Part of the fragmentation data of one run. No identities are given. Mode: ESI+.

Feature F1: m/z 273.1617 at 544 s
(273.1577 999)
(106.0701 130)
(98.0561 80)
(110.0923 74)
(256.0837 72)
(102.0782 71)
(257.1207 71)
(119.0605 69)
(97.9829 68)
(255.1259 56)
(154.0811 55)
(271.1296 51)
(143.0678 45)
(109.0547 39)

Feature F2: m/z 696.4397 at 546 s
(679.4180 999)
(696.4404 876)
(680.4498 342)
(133.0790 146)
(322.1048 143)
(384.1600 137)
(293.1453 131)
(310.2069 120)
(463.2217 120)
(452.3114 117)
(265.1924 114)
(435.1115 111)
(366.1043 106)
(371.2480 106)

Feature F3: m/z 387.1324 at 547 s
(268.0817 999)
(385.1960 518)
(126.0435 500)
(102.0802 490)
(267.0754 490)
(322.1539 481)
(124.1017 462)
(265.1175 462)
(312.2163 453)
(351.1263 453)
(120.0347 424)
(305.1501 424)
(111.0943 396)
(112.0498 377)

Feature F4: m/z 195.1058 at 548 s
(94.0635 999)
(121.0751 967)
(135.0920 765)
(149.1085 448)
(107.0564 376)
(108.0675 357)
(118.0651 357)
(150.1121 324)
(95.0489 292)
(117.0661 253)
(103.0562 240)
(109.0830 227)
(134.0733 227)
(153.0947 227)

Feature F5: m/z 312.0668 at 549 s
(107.0462 999)
(312.0709 645)
(116.0413 197)
(293.1393 188)
(120.0802 123)
(286.1602 84)
(104.0469 76)
(108.0636 76)
(263.1673 70)
(92.0501 63)
(170.0567 62)
(270.0870 59)
(117.0509 54)
(296.1369 54)

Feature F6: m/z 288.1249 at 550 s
(288.1216 999)
(271.1198 90)
(268.0940 85)
(115.0511 76)
(119.0652 61)
(145.0414 61)
(107.0570 56)
(116.1461 55)
(122.0533 50)
(159.1132 50)
(156.0793 46)
(286.1580 46)
(142.0510 45)
(129.0354 41)

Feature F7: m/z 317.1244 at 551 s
(271.1334 999)
(315.1074 669)
(301.1265 542)
(262.0779 508)
(287.1236 500)
(123.0469 440)
(131.0561 423)
(111.0463 415)
(94.0309 381)
(113.0269 372)
(272.1529 364)
(107.0819 356)
(168.0770 356)
(289.1854 356)

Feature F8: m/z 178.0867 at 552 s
(134.0590 999)
(130.0615 571)
(178.0830 525)
(120.0362 491)
(106.0630 445)
(105.0607 325)
(108.0577 325)
(104.0519 314)
(117.0741 291)
(133.0540 285)
(136.0750 234)
(110.0425 217)
(116.0457 200)
(123.0124 200)

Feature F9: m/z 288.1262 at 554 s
(271.1045 999)
(270.1166 892)
(105.0590 680)
(286.1796 597)
(95.0220 565)
(116.0584 508)
(103.0476 417)
(268.1177 393)
(126.0496 369)
(141.0539 336)
(91.0366 327)
(233.0462 327)
(99.0375 295)
(149.0625 295)

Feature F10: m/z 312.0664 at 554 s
(107.0510 999)
(294.1264 571)
(116.0567 244)
(110.0188 221)
(108.0580 212)
(310.1357 207)
(122.0604 203)
(293.1479 203)
(110.0863 198)
(296.2150 198)
(105.0379 193)
(112.0697 189)
(155.0700 184)
(295.2322 184)

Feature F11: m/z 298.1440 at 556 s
(130.0678 999)
(158.0530 260)
(281.1490 189)
(122.0543 177)
(108.1102 171)
(94.0620 156)
(108.0429 156)
(133.0529 147)
(103.0466 140)
(95.0095 137)
(134.0878 137)
(265.0560 128)
(278.1509 119)
(177.0972 116)

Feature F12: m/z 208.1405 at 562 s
(121.0635 999)
(103.0528 310)
(91.0501 111)
(122.0687 105)
(102.0433 38)
(93.0655 33)
(104.0599 32)

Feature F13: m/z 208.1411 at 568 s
(121.0639 999)
(103.0532 370)
(91.0501 161)
(122.0691 107)
(93.0634 80)
(104.0547 44)
(163.1245 43)
(102.0466 43)
(138.0912 37)
(106.0564 27)
(135.0873 24)
(92.0540 23)
(134.0773 22)
(107.0518 22)

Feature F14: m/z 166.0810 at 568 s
(97.0115 999)
(105.0719 738)
(104.0543 604)
(121.0758 343)
(99.0068 328)
(111.0526 320)
(133.0473 261)
(127.0245 224)
(97.0737 194)
(103.0157 149)
(105.9813 97)

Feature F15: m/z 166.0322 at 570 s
(125.0012 999)
(97.0071 994)
(109.0477 322)
(148.0754 317)
(94.0485 263)
(91.0541 236)
(122.0501 231)
(105.0570 226)
(107.0696 226)
(128.0713 226)
(124.0002 193)
(125.0701 150)
(118.0547 129)
(98.0092 43)

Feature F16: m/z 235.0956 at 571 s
(206.0832 999)
(115.0562 801)
(140.0460 577)
(117.0567 348)
(103.0509 267)
(205.0726 267)
(128.0509 197)
(179.0702 191)
(152.0702 184)
(149.1042 151)
(178.0725 138)
(91.0470 117)
(104.0534 115)
(153.0645 108)

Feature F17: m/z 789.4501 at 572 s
(789.4443 999)
(339.2839 73)
(434.0802 56)
(696.9592 54)
(302.1031 52)
(629.6455 52)
(359.1029 47)
(367.1927 47)
(765.8099 44)
(284.1287 40)
(370.2793 38)
(383.0553 38)
(426.1406 37)
(292.9299 35)

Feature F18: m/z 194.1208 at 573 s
(121.0641 999)
(103.0513 596)
(122.0636 156)
(91.0514 117)
(104.0584 78)
(135.0946 42)
(93.0637 32)
(138.1097 26)
(123.0089 25)
(149.1056 21)
(92.0548 20)

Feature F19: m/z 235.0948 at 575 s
(205.0789 999)
(115.0556 814)
(152.0554 497)
(140.0517 442)
(178.0641 356)
(207.0804 354)
(206.1005 323)
(167.0648 304)
(179.0813 252)
(151.0464 211)
(102.0449 203)
(103.0559 198)
(113.0372 172)
(118.0623 135)

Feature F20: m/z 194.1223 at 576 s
(121.0644 999)
(103.0508 706)
(91.0512 166)
(122.0704 105)
(102.0447 77)
(104.0534 69)
(93.0612 56)
(138.0936 39)

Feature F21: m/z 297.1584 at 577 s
(297.1624 999)
(279.1509 257)
(280.1448 87)
(295.1481 78)
(130.0626 57)
(261.1541 42)
(103.0586 40)
(120.0765 39)
(206.0702 37)
(123.0470 35)
(264.1649 35)
(91.0540 34)
(113.0272 34)
(102.0534 30)

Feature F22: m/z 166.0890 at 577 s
(104.0464 999)
(105.0556 179)
(109.0480 143)
(149.0793 96)
(148.0803 88)
(133.0697 75)
(115.0494 66)
(118.0634 61)
(94.0504 60)
(96.0663 40)

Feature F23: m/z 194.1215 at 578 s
(121.0642 999)
(103.0509 428)
(122.0636 191)
(102.0408 125)
(93.0649 105)
(91.0526 92)
(135.0909 52)
(138.0888 44)
(104.0512 34)
(108.0607 30)
(107.0605 26)
(106.0642 20)

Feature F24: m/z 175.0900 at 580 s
(175.0900 999)
(105.0500 682)
(104.0560 514)
(131.0640 495)
(95.0576 445)
(126.0627 435)
(134.0723 366)
(130.1583 356)
(138.0120 346)
(135.0589 336)
(150.0577 326)
(114.0404 237)
(130.0702 228)
(131.9324 198)

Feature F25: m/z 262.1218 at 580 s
(262.1233 999)
(115.0513 168)
(128.0612 105)
(113.0594 95)
(110.0642 77)
(129.0679 63)
(103.0515 62)
(92.0411 60)
(260.1288 60)
(120.0382 53)
(247.0763 51)
(92.9812 47)
(141.0666 45)
(74.9635 32)

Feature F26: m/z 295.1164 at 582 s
(279.1556 999)
(111.0544 359)
(152.0029 320)
(265.0844 320)
(278.0855 313)
(96.0750 305)
(120.0498 297)
(235.1177 267)
(276.1153 229)
(293.1872 229)
(92.9672 214)
(110.0609 191)
(224.1045 175)
(149.1283 145)

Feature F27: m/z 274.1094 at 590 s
(274.1065 999)
(259.0797 259)
(143.0807 225)
(255.1164 152)
(262.1196 147)
(272.1481 122)
(130.0651 120)
(115.0540 90)
(132.0767 78)
(257.1700 77)
(176.0928 70)
(119.0476 68)
(168.0798 68)
(135.0596 65)

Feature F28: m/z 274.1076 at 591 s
(274.1076 999)
(255.1123 202)
(272.1393 107)
(108.0623 99)
(259.0648 93)
(257.0916 86)
(107.0839 85)
(174.0994 74)
(103.0419 67)
(110.0756 67)
(144.0871 59)
(141.0667 55)
(260.0969 54)
(256.0823 48)

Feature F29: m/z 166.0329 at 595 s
(94.9877 999)
(105.0624 977)
(104.0469 684)
(106.0903 630)
(122.1368 554)
(96.0337 510)
(94.0607 489)
(122.0066 456)
(124.0474 423)
(113.9125 271)
(123.0130 152)

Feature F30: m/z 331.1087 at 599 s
(331.1093 999)
(329.1424 122)
(130.0689 94)
(271.1413 89)
(284.0966 42)
(314.1837 42)
(115.0492 39)
(283.0922 37)
(100.1086 29)
(294.0928 29)
(287.1113 27)
(116.0784 26)
(118.0603 25)
(134.0890 25)

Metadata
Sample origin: Bacteria (unidentified marine isolate)
Mass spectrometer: micrOTOF-Q II
Study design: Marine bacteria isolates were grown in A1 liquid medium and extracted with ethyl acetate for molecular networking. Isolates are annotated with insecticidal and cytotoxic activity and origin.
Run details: material: bacterial culture extract; method: C18 reverse phase, ESI positive, micrOTOF-Q II; medium: A1 liquid medium; insecticidal activity class: C; extract: ethyl acetate
Study: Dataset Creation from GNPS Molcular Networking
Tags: Marine, Bacteria
